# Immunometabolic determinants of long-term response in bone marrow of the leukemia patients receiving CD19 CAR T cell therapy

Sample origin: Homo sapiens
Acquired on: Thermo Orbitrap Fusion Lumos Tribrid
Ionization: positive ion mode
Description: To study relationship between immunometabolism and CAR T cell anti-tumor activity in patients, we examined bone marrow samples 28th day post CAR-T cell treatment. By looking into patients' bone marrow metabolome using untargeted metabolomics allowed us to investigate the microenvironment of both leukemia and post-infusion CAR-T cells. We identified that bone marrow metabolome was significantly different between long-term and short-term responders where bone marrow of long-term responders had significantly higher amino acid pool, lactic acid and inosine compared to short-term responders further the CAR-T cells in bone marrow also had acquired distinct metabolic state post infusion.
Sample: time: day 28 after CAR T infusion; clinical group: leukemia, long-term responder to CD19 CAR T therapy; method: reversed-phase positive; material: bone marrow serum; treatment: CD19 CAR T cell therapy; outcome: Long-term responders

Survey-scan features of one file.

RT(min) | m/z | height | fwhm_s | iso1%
0.86 | 152.0360 | 1.6e6 | 6 | -
0.86 | 156.0142 | 1.3e6 | 6 | 14
0.86 | 126.9895 | 1.0e6 | 2 | 11
0.86 | 123.0403 | 9.5e5 | 6 | -
0.86 | 253.9253 | 8.7e5 | 5 | -
0.86 | 251.9296 | 7.2e5 | 6 | -
0.86 | 129.9791 | 7.1e5 | 6 | -
0.86 | 237.9481 | 7.0e5 | 6 | -
0.86 | 148.9760 | 6.8e5 | 6 | -
0.86 | 171.9919 | 6.4e5 | 6 | -
0.86 | 223.9891 | 6.2e5 | 6 | -
0.86 | 142.0349 | 5.5e5 | 6 | -
0.86 | 147.0251 | 5.3e5 | 6 | -
0.86 | 230.9095 | 5.2e5 | 6 | -
0.87 | 140.9820 | 1.6e6 | 2 | -
0.87 | 239.9667 | 1.4e6 | 5 | 16
0.87 | 232.9284 | 1.3e6 | 6 | -
0.87 | 132.9982 | 1.2e6 | 4 | -
0.87 | 100.0243 | 1.2e6 | 6 | -
0.87 | 256.9085 | 1.1e6 | 6 | -
0.87 | 228.9137 | 1.0e6 | 6 | -
0.87 | 128.9507 | 9.6e5 | 2 | -
0.87 | 120.9808 | 9.4e5 | 4 | -
0.87 | 146.0299 | 7.5e5 | 6 | -
0.87 | 241.9997 | 6.5e5 | 6 | 22
0.87 | 218.9838 | 5.6e5 | 5 | -
0.87 | 144.9921 | 5.4e5 | 6 | -
0.89 | 266.9275 | 7.9e5 | 3 | -
0.90 | 402.9024 | 9.8e5 | 4 | -
0.90 | 334.9150 | 9.6e5 | 3 | -
0.90 | 470.8897 | 8.9e5 | 2 | -
0.90 | 282.9052 | 7.1e5 | 2 | -
0.90 | 350.8924 | 6.7e5 | 2 | -
0.90 | 418.8800 | 5.7e5 | 2 | -
0.91 | 220.9347 | 4.3e6 | 3 | -
0.91 | 204.9570 | 2.5e6 | 4 | -
0.91 | 152.9472 | 1.2e6 | 4 | -
0.91 | 606.8643 | 8.5e5 | 3 | -
0.91 | 312.9025 | 7.9e5 | 3 | -
0.91 | 790.8392 | 7.8e5 | 3 | -
0.91 | 654.8648 | 7.5e5 | 2 | -
0.91 | 758.8160 | 6.5e5 | 2 | -
0.92 | 492.8841 | 4.3e6 | 4 | -
0.92 | 356.9093 | 3.9e6 | 4 | -
0.92 | 628.8588 | 3.7e6 | 4 | -
0.92 | 340.9318 | 3.5e6 | 4 | -
0.92 | 560.8714 | 3.4e6 | 4 | -
0.92 | 173.0785 | 2.4e6 | 10 | -
0.92 | 742.8380 | 1.1e6 | 3 | -
0.92 | 878.8119 | 9.2e5 | 3 | -
0.92 | 674.8499 | 8.8e5 | 3 | -
0.93 | 748.8560 | 4.3e6 | 3 | 26
0.93 | 680.8688 | 4.3e6 | 4 | 25
0.93 | 612.8815 | 4.3e6 | 4 | 23
0.93 | 764.8333 | 4.2e6 | 3 | -
0.93 | 832.8206 | 3.6e6 | 3 | -
0.93 | 544.8943 | 3.6e6 | 5 | 21
0.93 | 816.8434 | 3.5e6 | 4 | 25
0.93 | 884.8305 | 3.4e6 | 4 | 26
0.93 | 476.9067 | 3.3e6 | 5 | 20
0.93 | 900.8075 | 3.1e6 | 3 | -
0.93 | 699.8546 | 3.0e6 | 4 | -
0.93 | 733.8481 | 3.0e6 | 4 | 25
0.93 | 801.8355 | 2.9e6 | 4 | 24
0.93 | 665.8611 | 2.8e6 | 4 | -
0.93 | 631.8673 | 2.5e6 | 4 | -
0.93 | 691.8662 | 2.2e6 | 4 | 24
0.93 | 759.8535 | 2.2e6 | 5 | 26
0.93 | 793.8473 | 2.0e6 | 5 | 42
0.93 | 597.8738 | 1.9e6 | 3 | -
0.93 | 968.7944 | 1.9e6 | 3 | -
0.93 | 827.8408 | 1.8e6 | 5 | -
0.93 | 1073.7852 | 1.6e6 | 3 | -
0.93 | 741.8354 | 1.0e6 | 3 | -
0.93 | 938.3107 | 9.5e5 | 3 | -
0.93 | 639.8542 | 9.3e5 | 3 | -
0.93 | 1141.7723 | 9.2e5 | 3 | -
0.93 | 673.8479 | 9.0e5 | 4 | -
0.93 | 1036.7809 | 8.7e5 | 6 | 71
0.93 | 760.3551 | 8.7e5 | 3 | 67
0.93 | 692.3676 | 8.2e5 | 3 | 65
0.93 | 794.3488 | 8.2e5 | 3 | 102
0.93 | 666.3624 | 8.0e5 | 3 | -
0.93 | 859.8309 | 7.7e5 | 5 | -
0.93 | 926.8139 | 7.7e5 | 2 | -
0.93 | 858.8261 | 7.3e5 | 2 | -
0.93 | 658.3740 | 7.0e5 | 2 | 104
0.93 | 584.8538 | 6.1e5 | 2 | -
0.93 | 700.3562 | 5.9e5 | 3 | -
0.93 | 304.8958 | 5.7e5 | 4 | -
0.93 | 632.3691 | 5.6e5 | 3 | -
0.94 | 767.8417 | 3.2e6 | 3 | 15
0.94 | 835.8292 | 2.6e6 | 4 | 19
0.94 | 861.8345 | 2.6e6 | 3 | -
0.94 | 869.8224 | 2.6e6 | 3 | 22
0.94 | 657.8726 | 2.2e6 | 4 | 34
0.94 | 903.8159 | 2.0e6 | 5 | 41
0.94 | 725.8602 | 2.0e6 | 4 | 60
0.94 | 937.8094 | 1.9e6 | 4 | -
0.94 | 971.8040 | 1.9e6 | 5 | 52
0.94 | 895.8283 | 1.7e6 | 4 | -
0.94 | 1005.7967 | 1.5e6 | 5 | -
0.94 | 963.8151 | 1.4e6 | 4 | -
0.94 | 1020.8057 | 1.3e6 | 5 | -
0.94 | 1031.8019 | 1.2e6 | 3 | -
0.94 | 1039.7908 | 1.2e6 | 4 | 58
0.94 | 809.8230 | 1.1e6 | 3 | 76
0.94 | 862.3354 | 1.1e6 | 3 | -
0.94 | 734.3495 | 1.1e6 | 3 | 70
0.94 | 775.8294 | 1.0e6 | 3 | -
0.94 | 1107.7780 | 1.0e6 | 3 | 61
0.94 | 723.8581 | 1.0e6 | 7 | -
0.94 | 589.8852 | 9.9e5 | 4 | 47
0.94 | 707.8420 | 9.0e5 | 4 | -
0.94 | 828.3430 | 8.4e5 | 3 | -
0.94 | 563.8800 | 8.3e5 | 3 | -
0.94 | 655.8703 | 8.1e5 | 5 | -
0.94 | 904.3177 | 8.0e5 | 5 | 103
0.94 | 930.3223 | 8.0e5 | 2 | 77
0.94 | 945.7964 | 7.7e5 | 2 | -
0.94 | 877.8100 | 7.7e5 | 3 | -
0.94 | 802.3365 | 7.6e5 | 3 | 93
0.94 | 964.3174 | 7.1e5 | 3 | -
0.94 | 836.3300 | 6.8e5 | 3 | 73
0.94 | 866.8199 | 5.3e5 | 4 | -
0.95 | 952.8180 | 2.3e6 | 5 | 25
0.95 | 623.8789 | 1.5e6 | 4 | -
0.95 | 1099.7870 | 7.7e5 | 4 | -
0.96 | 854.8936 | 1.6e6 | 5 | -
0.96 | 584.9858 | 1.3e6 | 6 | -
0.96 | 843.8153 | 7.3e5 | 4 | -
0.97 | 997.8091 | 2.5e6 | 6 | -
0.97 | 313.0362 | 2.1e6 | 6 | -
0.97 | 599.0014 | 2.1e6 | 6 | -
0.97 | 929.8217 | 1.9e6 | 6 | -
0.97 | 720.9605 | 1.8e6 | 5 | -
0.97 | 1088.4585 | 1.8e6 | 3 | -
0.97 | 1053.4478 | 1.8e6 | 3 | -
0.97 | 752.9134 | 1.6e6 | 5 | -
0.97 | 711.9121 | 1.6e6 | 5 | -
0.97 | 652.9728 | 1.6e6 | 6 | -
0.97 | 449.0109 | 1.4e6 | 6 | -
0.97 | 813.8925 | 1.2e6 | 4 | -
0.97 | 1269.7571 | 1.2e6 | 3 | -
0.97 | 856.9347 | 1.1e6 | 5 | -
0.97 | 201.0733 | 9.9e5 | 10 | -
0.97 | 1116.7800 | 9.5e5 | 3 | -
0.97 | 980.8009 | 9.2e5 | 5 | -
0.97 | 395.0389 | 9.2e5 | 6 | -
0.97 | 847.8860 | 9.1e5 | 5 | -
0.97 | 1051.8476 | 7.0e5 | 2 | -
0.98 | 177.0611 | 4.1e6 | 7 | -
0.98 | 155.0791 | 3.9e6 | 6 | -
0.98 | 217.1047 | 3.1e6 | 10 | -
0.98 | 531.0138 | 2.9e6 | 6 | -
0.98 | 1020.1369 | 2.8e6 | 3 | -
0.98 | 133.0971 | 2.8e6 | 8 | -
0.98 | 1145.2819 | 2.8e6 | 3 | -
0.98 | 116.0706 | 2.7e6 | 9 | -
0.98 | 1065.4625 | 2.5e6 | 3 | -
0.98 | 1017.2951 | 2.5e6 | 3 | 73
0.98 | 1382.7357 | 2.3e6 | 3 | -
0.98 | 463.0267 | 2.2e6 | 5 | -
0.98 | 1085.2823 | 2.1e6 | 3 | 71
0.98 | 516.9980 | 2.0e6 | 6 | -
0.98 | 820.9010 | 1.9e6 | 4 | -
0.98 | 745.9061 | 1.5e6 | 3 | -
0.98 | 616.9387 | 1.4e6 | 4 | -
0.98 | 788.9477 | 1.4e6 | 5 | -
0.98 | 643.9245 | 1.3e6 | 5 | -
0.98 | 1281.2561 | 1.3e6 | 4 | -
0.98 | 1066.1315 | 1.2e6 | 3 | -
0.98 | 915.8731 | 1.1e6 | 3 | -
0.98 | 575.9372 | 1.1e6 | 5 | -
0.98 | 1116.4462 | 1.1e6 | 3 | -
0.98 | 1349.2425 | 1.1e6 | 2 | -
0.98 | 621.8763 | 1.1e6 | 4 | -
0.98 | 689.8636 | 9.4e5 | 6 | -
0.98 | 791.8440 | 9.4e5 | 6 | -
0.98 | 889.3069 | 9.4e5 | 3 | -
0.98 | 949.8670 | 8.5e5 | 5 | -
0.98 | 983.8606 | 8.1e5 | 5 | -
0.98 | 927.8186 | 7.6e5 | 5 | -
0.98 | 1337.7452 | 7.5e5 | 3 | -
0.98 | 992.7866 | 7.4e5 | 5 | -
0.98 | 245.0485 | 7.4e5 | 5 | -
0.98 | 215.0889 | 7.2e5 | 7 | -
0.98 | 115.0866 | 7.1e5 | 8 | -
0.99 | 1077.2949 | 4.3e6 | 3 | -
0.99 | 1111.2890 | 4.0e6 | 3 | 68
0.99 | 677.3584 | 3.8e6 | 4 | 70
0.99 | 847.3264 | 3.7e6 | 4 | 92
0.99 | 178.2876 | 3.7e6 | 7 | -
0.99 | 997.4753 | 3.6e6 | 3 | -
0.99 | 1314.7490 | 3.4e6 | 3 | -
0.99 | 567.3905 | 2.5e6 | 4 | -
0.99 | 1254.7486 | 2.3e6 | 3 | -
0.99 | 1213.2693 | 2.3e6 | 3 | -
0.99 | 666.9887 | 2.3e6 | 5 | -
0.99 | 1119.2755 | 2.2e6 | 3 | -
